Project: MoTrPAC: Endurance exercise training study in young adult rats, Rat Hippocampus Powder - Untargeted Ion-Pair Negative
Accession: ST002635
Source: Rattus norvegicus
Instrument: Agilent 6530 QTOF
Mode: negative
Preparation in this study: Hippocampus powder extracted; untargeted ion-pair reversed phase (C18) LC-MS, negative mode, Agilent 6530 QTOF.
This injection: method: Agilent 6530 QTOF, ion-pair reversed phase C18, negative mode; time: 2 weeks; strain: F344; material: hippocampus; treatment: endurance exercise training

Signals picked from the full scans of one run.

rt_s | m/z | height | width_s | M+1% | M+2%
432 | 1012.630 | 3.8e3 | 8 | 32 | -
432 | 612.069 | 3.0e3 | 9 | 59 | -
432 | 982.151 | 2.6e3 | 10 | 51 | -
432 | 798.025 | 1.4e3 | 10 | - | -
432 | 971.188 | 1.4e3 | 8 | - | -
432 | 1071.632 | 1.2e3 | 7 | - | -
433 | 1015.637 | 3.8e3 | 8 | 95 | -
433 | 601.078 | 3.5e3 | 9 | 46 | -
433 | 954.613 | 2.6e3 | 8 | 80 | -
433 | 655.993 | 1.5e3 | 10 | - | -
433 | 951.604 | 1.3e3 | 7 | - | -
433 | 880.034 | 1.3e3 | 14 | - | -
433 | 924.063 | 1.2e3 | 7 | - | -
434 | 638.024 | 3.6e3 | 11 | 30 | -
434 | 1037.931 | 2.4e3 | 9 | - | -
434 | 726.042 | 2.3e3 | 11 | - | -
434 | 1064.625 | 2.3e3 | 9 | 90 | -
434 | 952.137 | 2.2e3 | 8 | - | -
434 | 802.024 | 1.6e3 | 12 | - | -
434 | 196.028 | 1.5e3 | 4 | - | -
434 | 826.105 | 1.5e3 | 7 | - | -
434 | 766.087 | 1.4e3 | 10 | - | -
434 | 1027.130 | 1.3e3 | 6 | - | -
434 | 842.074 | 1.3e3 | 8 | - | -
435 | 720.053 | 4.9e3 | 10 | 32 | 39
435 | 804.044 | 2.2e3 | 5 | 43 | -
435 | 563.039 | 2.1e3 | 12 | - | -
435 | 674.336 | 1.5e3 | 6 | - | -
435 | 146.046 | 1.3e3 | 10 | - | -
435 | 778.040 | 1.2e3 | 9 | - | -
435 | 196.896 | 1.2e3 | 9 | - | -
436 | 603.049 | 2.0e3 | 12 | - | -
436 | 1155.683 | 1.4e3 | 4 | - | -
436 | 823.628 | 1.3e3 | 4 | - | -
436 | 902.090 | 1.2e3 | 11 | - | -
436 | 1177.157 | 1.1e3 | 5 | 122 | -
436 | 1108.112 | 1.1e3 | 12 | - | -
437 | 983.996 | 3.4e3 | 13 | - | -
437 | 1105.108 | 2.3e3 | 8 | 43 | -
437 | 508.109 | 2.1e3 | 6 | - | -
438 | 1029.113 | 2.4e3 | 9 | 38 | -
438 | 1023.100 | 2.4e3 | 7 | 55 | -
438 | 1064.072 | 1.5e3 | 5 | 57 | -
438 | 629.128 | 1.4e3 | 9 | - | -
438 | 1092.110 | 1.1e3 | 5 | - | -
439 | 404.047 | 1.8e3 | 13 | - | -
439 | 566.106 | 1.7e3 | 8 | - | -
439 | 1127.091 | 1.6e3 | 9 | - | -
439 | 966.094 | 1.4e3 | 11 | - | -
439 | 960.081 | 1.2e3 | 7 | - | -
440 | 259.022 | 3.8e3 | 9 | - | -
440 | 519.052 | 3.0e3 | 8 | - | -
440 | 667.079 | 2.2e3 | 10 | - | -
440 | 905.127 | 1.3e3 | 5 | - | -
440 | 323.049 | 1.1e3 | 8 | - | -
441 | 604.056 | 3.3e3 | 8 | - | -
441 | 173.009 | 1.6e3 | 9 | - | -
441 | 502.016 | 1.3e3 | 9 | - | -
442 | 927.108 | 1.5e3 | 5 | - | -
443 | 527.009 | 1.2e3 | 8 | - | -
444 | 508.032 | 1.7e3 | 10 | - | -
444 | 200.955 | 1.5e3 | 5 | - | -
444 | 299.007 | 1.4e3 | 10 | - | -
444 | 145.014 | 1.2e3 | 6 | - | -
446 | 387.025 | 1.3e3 | 34 | - | -
446 | 282.958 | 1.3e3 | 10 | - | -
446 | 445.009 | 1.2e3 | 5 | - | -
448 | 552.063 | 1.9e3 | 9 | - | -
448 | 141.017 | 1.4e3 | 28 | - | -
448 | 574.044 | 1.3e3 | 9 | - | -
448 | 914.101 | 1.1e3 | 10 | - | -
449 | 1024.006 | 1.9e3 | 7 | 35 | -
449 | 601.107 | 1.9e3 | 6 | - | -
449 | 489.041 | 1.9e3 | 12 | - | -
449 | 892.120 | 1.2e3 | 7 | - | -
449 | 502.993 | 1.2e3 | 7 | - | -
450 | 229.012 | 3.4e3 | 15 | - | -
450 | 481.009 | 2.9e3 | 10 | - | -
450 | 459.026 | 2.2e3 | 8 | - | -
450 | 187.981 | 1.6e3 | 8 | - | -
450 | 533.079 | 1.1e3 | 6 | - | -
451 | 281.082 | 2.0e3 | 9 | - | -
451 | 103.004 | 2.0e3 | 6 | - | -
451 | 497.002 | 1.9e3 | 13 | - | -
451 | 474.968 | 1.6e3 | 12 | - | -
451 | 490.997 | 1.3e3 | 10 | - | -
451 | 87.009 | 1.1e3 | 11 | - | -
451 | 408.984 | 1.1e3 | 11 | - | -
451 | 355.002 | 1.1e3 | 6 | - | -
452 | 484.082 | 1.5e3 | 8 | - | -
452 | 602.107 | 1.3e3 | 6 | - | -
452 | 548.991 | 1.2e3 | 13 | - | -
453 | 350.109 | 2.5e3 | 8 | - | -
453 | 497.007 | 1.9e3 | 8 | - | -
453 | 580.127 | 1.8e3 | 6 | - | -
453 | 572.989 | 1.6e3 | 15 | - | -
453 | 171.987 | 1.6e3 | 6 | - | -
455 | 381.009 | 2.0e3 | 16 | - | -
455 | 511.024 | 1.9e3 | 19 | - | -
455 | 490.987 | 1.5e3 | 15 | - | -
455 | 580.985 | 1.2e3 | 31 | - | -
455 | 579.006 | 1.2e3 | 6 | - | -
455 | 131.945 | 1.1e3 | 13 | - | -
456 | 511.018 | 2.2e3 | 19 | - | -
456 | 132.924 | 1.6e3 | 24 | - | -
456 | 503.040 | 1.4e3 | 12 | - | -
457 | 422.997 | 2.6e3 | 27 | - | -
457 | 221.031 | 1.9e3 | 8 | - | -
457 | 982.015 | 1.7e3 | 34 | - | -
457 | 374.991 | 1.4e3 | 12 | - | -
457 | 522.963 | 1.1e3 | 10 | - | -
458 | 59.015 | 2.8e3 | 11 | - | -
458 | 480.987 | 2.0e3 | 10 | - | -
458 | 463.012 | 2.0e3 | 25 | - | -
458 | 498.984 | 1.6e3 | 14 | - | -
458 | 119.948 | 1.3e3 | 9 | - | -
459 | 214.181 | 2.1e3 | 19 | - | -
459 | 217.004 | 1.8e3 | 16 | - | -
459 | 587.002 | 1.8e3 | 22 | - | -
459 | 454.174 | 1.4e3 | 15 | - | -
459 | 456.997 | 1.3e3 | 12 | - | -
459 | 299.006 | 1.1e3 | 28 | - | -
460 | 608.117 | 4.9e3 | 7 | 30 | -
460 | 116.929 | 3.7e3 | 29 | - | -
460 | 630.099 | 3.5e3 | 5 | - | -
460 | 622.117 | 3.3e3 | 4 | - | -
460 | 463.075 | 2.7e3 | 10 | - | -
460 | 505.001 | 2.5e3 | 12 | - | -
460 | 580.053 | 2.0e3 | 7 | - | -
460 | 558.072 | 1.6e3 | 12 | - | -
460 | 577.020 | 1.2e3 | 12 | - | -
460 | 500.003 | 1.2e3 | 7 | - | -
461 | 498.053 | 4.4e3 | 7 | 28 | -
461 | 476.068 | 3.7e3 | 8 | - | -
461 | 726.101 | 2.5e3 | 6 | - | -
461 | 564.085 | 2.3e3 | 6 | - | -
461 | 685.154 | 2.1e3 | 6 | - | -
461 | 479.030 | 2.1e3 | 4 | - | -
461 | 801.166 | 2.0e3 | 6 | - | -
461 | 823.148 | 1.6e3 | 5 | - | -
461 | 646.084 | 1.5e3 | 6 | - | -
461 | 817.132 | 1.5e3 | 5 | - | -
461 | 469.027 | 1.4e3 | 26 | - | -
461 | 1083.177 | 1.3e3 | 4 | - | -
461 | 1032.092 | 1.3e3 | 7 | - | -
461 | 1039.216 | 1.2e3 | 4 | - | -
461 | 795.149 | 1.1e3 | 7 | - | -
462 | 478.024 | 3.3e3 | 6 | - | -
462 | 303.033 | 2.9e3 | 6 | - | -
462 | 757.203 | 2.8e3 | 5 | - | -
462 | 986.131 | 2.7e3 | 7 | - | -
462 | 423.025 | 2.1e3 | 11 | - | -
462 | 485.058 | 2.1e3 | 6 | - | -
462 | 296.184 | 1.8e3 | 16 | - | -
462 | 1061.195 | 1.6e3 | 5 | - | -
462 | 1008.113 | 1.6e3 | 5 | - | -
462 | 328.058 | 1.6e3 | 5 | - | -
462 | 748.083 | 1.3e3 | 6 | - | -
462 | 704.991 | 1.2e3 | 10 | - | -
462 | 742.066 | 1.2e3 | 9 | - | -
462 | 629.050 | 1.2e3 | 7 | - | -
462 | 390.143 | 1.1e3 | 15 | - | -
462 | 1099.141 | 1.1e3 | 4 | - | -
463 | 682.090 | 3.5e3 | 8 | 37 | -
463 | 607.026 | 3.3e3 | 9 | - | -
463 | 445.011 | 2.9e3 | 11 | - | -
463 | 511.227 | 1.6e3 | 8 | - | -
463 | 780.067 | 1.4e3 | 9 | - | -
463 | 407.023 | 1.2e3 | 9 | - | -
463 | 376.119 | 1.1e3 | 21 | - | -
464 | 541.034 | 5.0e3 | 7 | - | -
464 | 585.044 | 4.1e3 | 8 | - | -
464 | 920.138 | 3.5e3 | 6 | - | -
464 | 489.037 | 3.2e3 | 8 | - | -
464 | 823.046 | 2.7e3 | 5 | - | -
464 | 438.995 | 2.6e3 | 14 | - | -
464 | 563.062 | 2.3e3 | 9 | - | -
464 | 527.014 | 2.2e3 | 9 | - | -
464 | 358.947 | 2.2e3 | 14 | - | -
464 | 942.124 | 2.2e3 | 6 | 46 | -
464 | 603.000 | 2.0e3 | 13 | - | -
464 | 964.137 | 1.9e3 | 6 | - | -
464 | 356.992 | 1.7e3 | 5 | - | -
464 | 676.073 | 1.5e3 | 7 | - | -
464 | 867.056 | 1.5e3 | 6 | - | -
464 | 496.193 | 1.5e3 | 10 | - | -
464 | 704.070 | 1.4e3 | 5 | - | -
464 | 428.054 | 1.4e3 | 4 | - | -
464 | 99.926 | 1.2e3 | 18 | - | -
464 | 830.106 | 1.2e3 | 6 | - | -
465 | 438.992 | 4.2e3 | 8 | - | -
465 | 363.007 | 3.8e3 | 8 | - | -
465 | 520.996 | 2.9e3 | 9 | - | -
465 | 563.010 | 2.0e3 | 7 | - | -
465 | 801.062 | 2.0e3 | 8 | - | -
465 | 341.025 | 2.0e3 | 7 | - | -
465 | 639.005 | 1.6e3 | 7 | - | -
465 | 417.012 | 1.5e3 | 8 | - | -
465 | 372.170 | 1.4e3 | 19 | - | -
465 | 592.062 | 1.4e3 | 6 | - | -
465 | 521.054 | 1.3e3 | 10 | - | -
465 | 78.960 | 1.3e3 | 28 | - | -
465 | 889.033 | 1.3e3 | 11 | - | -
465 | 598.959 | 1.2e3 | 18 | - | -
465 | 512.971 | 1.2e3 | 6 | - | -
466 | 570.078 | 2.9e3 | 6 | - | -
466 | 1015.023 | 2.1e3 | 5 | - | -
466 | 733.015 | 1.8e3 | 6 | - | -
466 | 344.001 | 1.6e3 | 8 | - | -
467 | 451.003 | 4.4e3 | 5 | - | -
467 | 168.991 | 2.2e3 | 9 | - | -
467 | 711.030 | 1.8e3 | 5 | - | -
467 | 96.970 | 1.8e3 | 11 | - | -
467 | 472.985 | 1.2e3 | 7 | - | -
468 | 360.972 | 1.6e3 | 9 | - | -
468 | 642.982 | 1.1e3 | 7 | - | -
469 | 620.998 | 1.7e3 | 5 | - | -
469 | 217.003 | 1.1e3 | 8 | - | -
470 | 268.916 | 3.9e3 | 11 | - | -
470 | 702.135 | 3.7e3 | 6 | 25 | -
470 | 887.051 | 1.8e3 | 6 | - | -
470 | 865.070 | 1.5e3 | 7 | - | -
471 | 775.037 | 2.8e3 | 7 | - | -
471 | 627.067 | 2.1e3 | 7 | - | -
471 | 797.020 | 2.1e3 | 8 | - | -
471 | 553.047 | 1.9e3 | 7 | - | -
471 | 338.988 | 1.6e3 | 8 | - | -
471 | 690.019 | 1.6e3 | 8 | - | -
471 | 1189.098 | 1.5e3 | 4 | - | -
471 | 536.992 | 1.5e3 | 7 | - | -
471 | 1143.036 | 1.4e3 | 8 | - | -
471 | 612.984 | 1.1e3 | 7 | - | -
472 | 405.031 | 3.0e3 | 7 | - | -
472 | 1121.052 | 2.1e3 | 7 | 58 | -
472 | 706.991 | 1.7e3 | 5 | - | -
472 | 946.009 | 1.6e3 | 6 | - | -
472 | 907.090 | 1.5e3 | 6 | - | -
472 | 465.023 | 1.3e3 | 7 | - | -
472 | 876.994 | 1.3e3 | 9 | - | -
472 | 700.155 | 1.2e3 | 6 | - | -
473 | 61.989 | 4.4e3 | 44 | - | -
473 | 691.028 | 4.3e3 | 6 | - | -
473 | 427.014 | 4.1e3 | 7 | 17 | -
473 | 511.038 | 3.6e3 | 7 | - | -
473 | 1185.059 | 3.1e3 | 6 | 50 | 23
473 | 1163.078 | 2.9e3 | 6 | 48 | -
473 | 1031.028 | 2.6e3 | 6 | - | -
473 | 789.005 | 2.6e3 | 7 | - | -
473 | 1009.045 | 2.5e3 | 6 | - | -
473 | 1100.046 | 2.4e3 | 5 | - | -
473 | 599.985 | 2.2e3 | 7 | - | -
473 | 471.040 | 2.1e3 | 7 | - | -
473 | 442.987 | 1.5e3 | 7 | - | -
473 | 745.031 | 1.4e3 | 6 | - | -
473 | 486.966 | 1.4e3 | 6 | - | -
473 | 855.010 | 1.4e3 | 8 | - | -
473 | 1116.007 | 1.3e3 | 12 | - | -
473 | 302.005 | 1.3e3 | 6 | - | -
473 | 945.043 | 1.2e3 | 7 | - | -
473 | 703.010 | 1.1e3 | 6 | - | -
474 | 423.967 | 2.1e3 | 7 | - | -
474 | 1113.041 | 1.8e3 | 5 | - | -
474 | 1037.044 | 1.4e3 | 6 | 45 | -
474 | 1049.030 | 1.2e3 | 5 | - | -
474 | 527.966 | 1.2e3 | 5 | - | -
474 | 606.983 | 1.2e3 | 6 | - | -
474 | 1091.054 | 1.1e3 | 5 | - | -
475 | 429.989 | 3.3e3 | 7 | - | -
475 | 767.023 | 3.3e3 | 6 | 20 | -
475 | 769.990 | 1.4e3 | 6 | - | -
475 | 873.986 | 1.2e3 | 4 | - | -
477 | 1032.033 | 2.9e3 | 5 | - | -
477 | 1010.050 | 2.3e3 | 8 | - | -
478 | 422.924 | 4.3e3 | 4 | - | -
478 | 1078.021 | 4.0e3 | 6 | - | -
478 | 1041.031 | 3.8e3 | 4 | - | -
478 | 1019.049 | 3.1e3 | 4 | - | -
478 | 1063.012 | 2.4e3 | 3 | - | -
478 | 792.991 | 1.9e3 | 4 | - | -
478 | 1054.014 | 1.8e3 | 6 | - | -
478 | 1163.000 | 1.2e3 | 5 | - | -
478 | 553.006 | 1.1e3 | 5 | - | -
479 | 1049.071 | 5.0e3 | 6 | - | -
479 | 1071.051 | 3.1e3 | 5 | - | -
479 | 1093.033 | 2.5e3 | 8 | - | -
479 | 1087.023 | 2.1e3 | 9 | - | -
479 | 1094.018 | 1.3e3 | 12 | - | -
480 | 1119.043 | 2.7e3 | 8 | - | -
480 | 895.046 | 2.2e3 | 8 | - | -
480 | 1098.064 | 2.0e3 | 7 | 80 | -
480 | 763.006 | 1.7e3 | 7 | - | -
480 | 970.054 | 1.5e3 | 7 | - | -
480 | 541.984 | 1.5e3 | 8 | - | -
480 | 1058.571 | 1.5e3 | 5 | - | -
480 | 1069.062 | 1.4e3 | 6 | - | -
480 | 1125.015 | 1.3e3 | 7 | - | -
480 | 453.967 | 1.2e3 | 8 | - | -
480 | 901.199 | 1.2e3 | 9 | - | -
480 | 880.032 | 1.2e3 | 6 | - | -
480 | 1178.014 | 1.2e3 | 8 | 78 | -
481 | 1065.574 | 4.0e3 | 6 | 36 | -
481 | 1084.069 | 3.8e3 | 7 | 88 | -
481 | 532.010 | 3.6e3 | 8 | 39 | -
481 | 1073.584 | 3.2e3 | 7 | - | -
481 | 782.063 | 2.7e3 | 6 | - | -
481 | 444.983 | 2.6e3 | 9 | - | -
481 | 917.562 | 2.1e3 | 7 | - | -
481 | 1126.036 | 1.9e3 | 8 | - | -
481 | 434.041 | 1.8e3 | 6 | - | -
481 | 738.999 | 1.5e3 | 8 | - | -
481 | 906.037 | 1.3e3 | 7 | - | -
481 | 1141.011 | 1.3e3 | 7 | - | -
481 | 902.006 | 1.2e3 | 8 | - | -
481 | 1085.575 | 1.2e3 | 7 | - | -
481 | 923.989 | 1.1e3 | 9 | - | -
482 | 384.006 | 4.3e3 | 8 | - | -
482 | 980.950 | 3.9e3 | 9 | 33 | -
482 | 1080.583 | 3.6e3 | 5 | 59 | -
482 | 910.059 | 3.2e3 | 7 | 73 | -
482 | 1102.565 | 2.7e3 | 7 | - | -
482 | 1095.560 | 2.4e3 | 6 | - | -
482 | 902.553 | 2.3e3 | 7 | 98 | -
482 | 1076.567 | 2.2e3 | 6 | 105 | -
482 | 899.571 | 2.1e3 | 5 | - | -
482 | 468.978 | 2.1e3 | 10 | - | -
482 | 797.072 | 1.9e3 | 8 | - | -
482 | 921.050 | 1.9e3 | 6 | 88 | -
482 | 1087.553 | 1.6e3 | 7 | - | -
482 | 531.966 | 1.6e3 | 8 | - | -
482 | 918.049 | 1.5e3 | 8 | - | -
482 | 78.954 | 1.4e3 | 9 | - | -
482 | 866.988 | 1.4e3 | 7 | - | -
482 | 891.563 | 1.1e3 | 6 | - | -
483 | 348.061 | 4.0e3 | 8 | - | -
483 | 459.989 | 3.3e3 | 8 | 24 | -
483 | 461.943 | 2.9e3 | 10 | - | -
483 | 1091.573 | 2.9e3 | 7 | 97 | -
483 | 1124.010 | 2.7e3 | 8 | - | -
483 | 446.934 | 2.6e3 | 8 | - | -
483 | 410.006 | 2.3e3 | 8 | - | -
483 | 810.983 | 2.2e3 | 11 | 60 | -
483 | 913.544 | 2.1e3 | 7 | 63 | -
483 | 368.995 | 1.7e3 | 8 | - | -
483 | 906.569 | 1.5e3 | 4 | - | -
483 | 1128.998 | 1.3e3 | 14 | - | -
483 | 481.973 | 1.2e3 | 6 | - | -
483 | 736.053 | 1.2e3 | 6 | - | -
483 | 1099.566 | 1.2e3 | 6 | 81 | -
483 | 1113.551 | 1.1e3 | 5 | 80 | -
484 | 754.008 | 4.3e3 | 8 | 31 | -
484 | 466.002 | 3.7e3 | 7 | - | -
484 | 769.018 | 3.7e3 | 8 | - | -
484 | 825.991 | 1.8e3 | 8 | - | -
484 | 1154.029 | 1.6e3 | 8 | - | -
484 | 1106.047 | 1.3e3 | 6 | - | -
484 | 853.987 | 1.3e3 | 9 | - | -
484 | 1193.021 | 1.1e3 | 11 | - | -
485 | 833.003 | 2.6e3 | 7 | - | -
485 | 450.993 | 1.8e3 | 8 | - | -
485 | 829.996 | 1.7e3 | 13 | - | -
485 | 851.976 | 1.6e3 | 8 | - | -
485 | 462.963 | 1.6e3 | 7 | - | -
485 | 801.990 | 1.5e3 | 9 | - | -
485 | 924.535 | 1.4e3 | 7 | 74 | -
485 | 790.997 | 1.2e3 | 9 | - | -
485 | 1148.013 | 1.2e3 | 8 | 59 | -
488 | 699.074 | 2.2e3 | 7 | - | -
488 | 466.036 | 1.9e3 | 6 | - | -
488 | 917.046 | 1.4e3 | 8 | - | -
488 | 451.027 | 1.1e3 | 4 | - | -
488 | 1051.947 | 1.1e3 | 5 | - | -
488 | 1069.106 | 1.1e3 | 4 | - | -
489 | 217.003 | 1.2e3 | 7 | - | -
494 | 381.009 | 1.3e3 | 14 | - | -
495 | 59.015 | 1.3e3 | 21 | - | -
497 | 545.012 | 1.1e3 | 12 | - | -
498 | 134.047 | 1.2e3 | 8 | - | -
499 | 983.994 | 3.6e3 | 25 | - | -
499 | 504.999 | 1.7e3 | 17 | - | -
499 | 422.997 | 1.5e3 | 20 | - | -
499 | 249.008 | 1.2e3 | 6 | - | -
500 | 643.253 | 1.2e3 | 10 | - | -
500 | 356.103 | 1.1e3 | 6 | - | -
501 | 587.003 | 1.4e3 | 19 | - | -
502 | 434.072 | 3.0e3 | 7 | 24 | -
503 | 130.945 | 2.0e3 | 14 | - | -
503 | 507.977 | 1.3e3 | 17 | - | -
504 | 469.025 | 1.4e3 | 16 | - | -
504 | 161.914 | 1.1e3 | 17 | - | -
506 | 263.022 | 1.7e3 | 8 | - | -
506 | 658.258 | 1.2e3 | 11 | - | -
509 | 504.045 | 5.1e3 | 13 | 29 | -
509 | 1096.101 | 4.8e3 | 11 | - | -
509 | 513.036 | 4.5e3 | 4 | - | -
509 | 1084.646 | 3.7e3 | 3 | - | -
509 | 1074.159 | 3.5e3 | 4 | - | -
509 | 1081.639 | 3.0e3 | 4 | - | -
509 | 670.093 | 2.7e3 | 12 | - | -
509 | 461.997 | 2.5e3 | 12 | - | -
509 | 1092.131 | 2.3e3 | 11 | - | -
